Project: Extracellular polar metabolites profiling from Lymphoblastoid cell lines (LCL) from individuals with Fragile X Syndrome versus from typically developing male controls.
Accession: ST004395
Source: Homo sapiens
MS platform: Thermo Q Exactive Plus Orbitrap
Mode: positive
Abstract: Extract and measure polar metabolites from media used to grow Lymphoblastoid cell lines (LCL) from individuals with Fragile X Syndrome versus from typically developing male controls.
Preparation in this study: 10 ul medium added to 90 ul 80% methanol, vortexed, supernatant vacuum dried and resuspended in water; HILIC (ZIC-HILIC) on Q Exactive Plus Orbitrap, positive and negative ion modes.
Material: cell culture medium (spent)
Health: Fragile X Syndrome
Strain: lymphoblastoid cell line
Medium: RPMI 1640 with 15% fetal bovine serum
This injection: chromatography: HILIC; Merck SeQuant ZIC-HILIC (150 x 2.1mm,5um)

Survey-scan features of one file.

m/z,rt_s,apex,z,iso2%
73.063,784,3.7e4,-,-
138.102,784,3.0e4,-,-
523.341,786,2.4e5,-,-
405.149,786,2.4e5,-,-
567.305,786,1.4e5,-,-
719.434,786,1.2e5,-,-
407.145,786,1.0e5,-,-
201.134,786,7.1e4,-,-
140.070,786,5.1e4,-,-
157.105,786,4.5e4,-,-
235.098,786,3.8e4,-,-
272.065,787,9.1e4,-,-
697.451,787,8.6e4,-,-
159.100,787,5.7e4,-,-
107.070,787,4.0e4,-,-
114.104,787,4.0e4,-,-
546.326,787,3.7e4,-,-
180.074,789,1.4e5,-,-
98.060,789,1.1e5,-,-
178.126,789,5.0e4,-,-
741.413,789,4.5e4,-,-
88.095,789,3.8e4,-,-
133.101,789,3.1e4,-,-
98.097,790,3.5e5,-,-
372.216,790,2.4e5,-,-
175.100,790,2.2e5,-,-
175.131,790,2.1e5,-,-
371.199,790,1.5e5,-,-
74.094,790,9.1e4,-,-
273.062,790,6.4e4,-,-
394.197,790,5.7e4,-,-
388.201,790,4.8e4,-,-
198.098,790,4.1e4,-,-
601.242,790,3.8e4,-,-
545.325,792,1.6e5,-,-
175.043,792,1.6e5,-,-
164.107,792,5.1e4,-,-
108.081,792,3.1e4,-,-
238.114,793,2.2e5,-,-
415.175,793,9.2e4,-,-
